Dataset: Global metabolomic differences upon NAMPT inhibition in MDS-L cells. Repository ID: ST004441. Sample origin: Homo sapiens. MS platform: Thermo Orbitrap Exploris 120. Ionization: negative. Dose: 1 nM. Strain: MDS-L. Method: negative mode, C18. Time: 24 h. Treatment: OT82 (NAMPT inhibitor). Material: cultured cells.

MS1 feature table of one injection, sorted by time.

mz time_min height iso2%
418.974 0.85 1.4e5 -
624.964 0.85 1.2e5 -
568.965 0.85 1.1e5 -
306.981 0.85 3.9e5 -
658.955 0.85 2.7e5 -
147.959 0.85 2.1e5 -
500.977 0.85 1.9e5 -
538.975 0.85 1.8e5 -
845.944 0.85 1.2e5 -
255.107 0.85 7.0e4 -
518.967 0.86 2.2e5 -
238.994 0.86 1.7e5 -
587.953 0.86 9.2e4 -
672.944 0.86 7.9e4 -
458.967 0.86 7.2e4 -
450.980 0.86 3.3e5 -
426.961 0.86 3.2e5 -
600.971 0.86 2.4e5 -
142.975 0.86 1.9e5 -
548.957 0.86 1.7e5 -
598.955 0.86 1.7e5 -
696.932 0.86 1.3e5 -
382.956 0.86 1.3e5 -
606.942 0.86 1.2e5 -
266.963 0.86 1.2e5 -
720.950 0.86 1.1e5 -
380.935 0.86 1.0e5 -
644.938 0.86 9.1e4 -
682.916 0.86 8.3e4 -
551.953 0.86 7.4e4 -
524.938 0.86 7.3e4 -
540.970 0.86 5.1e4 -
494.949 0.87 2.4e5 -
278.987 0.87 2.4e5 -
516.952 0.87 1.6e5 -
346.974 0.87 1.5e5 -
412.946 0.87 1.5e5 -
616.945 0.87 1.2e5 -
466.954 0.87 1.1e5 -
638.947 0.87 9.8e4 -
171.028 0.87 9.4e4 -
566.923 0.87 8.9e4 -
508.939 0.87 8.7e4 -
586.954 0.87 8.0e4 -
502.936 0.87 7.7e4 -
158.989 0.87 7.7e4 -
614.928 0.87 6.9e4 -
524.913 0.87 6.6e4 -
71.014 0.87 6.3e4 -
470.904 0.87 6.1e4 -
484.978 0.87 5.8e4 -
361.993 0.87 4.7e4 -
584.939 0.87 1.4e5 -
179.056 0.87 1.3e5 -
698.947 0.87 1.0e5 -
454.930 0.87 9.7e4 -
196.983 0.87 8.4e4 -
306.956 0.87 8.1e4 -
452.938 0.87 7.9e4 -
402.917 0.87 7.4e4 -
494.923 0.87 5.8e4 -
284.916 0.87 5.4e4 -
442.935 0.87 5.2e4 -
370.935 0.87 4.5e4 -
414.961 0.87 4.3e4 -
213.094 0.87 3.3e4 -
302.969 0.87 3.2e4 -
286.974 0.88 3.4e5 -
368.977 0.88 3.2e5 -
344.958 0.88 2.4e5 -
262.955 0.88 2.3e5 -
386.943 0.88 1.9e5 -
248.939 0.88 1.0e5 -
298.932 0.88 9.4e4 -
534.941 0.88 9.2e4 -
384.951 0.88 8.6e4 -
122.025 0.88 6.3e4 -
480.933 0.88 4.9e4 -
332.958 0.88 3.9e4 -
522.918 0.88 3.6e4 -
388.940 0.88 3.3e4 -
304.940 0.88 1.6e5 -
354.961 0.88 1.6e5 -
436.964 0.88 1.5e5 -
104.954 0.88 1.2e5 -
422.949 0.88 5.5e4 -
254.926 0.88 5.2e4 -
336.930 0.88 4.8e4 -
311.981 0.88 3.1e4 -
388.901 0.88 3.1e4 -
264.953 0.88 2.9e4 -
314.969 0.88 3.4e5 -
182.989 0.88 1.0e5 -
434.949 0.88 9.8e4 -
420.933 0.88 6.9e4 -
388.959 0.88 5.6e4 -
338.930 0.88 5.5e4 -
412.920 0.88 4.5e4 -
94.030 0.88 4.3e4 -
442.910 0.88 3.8e4 -
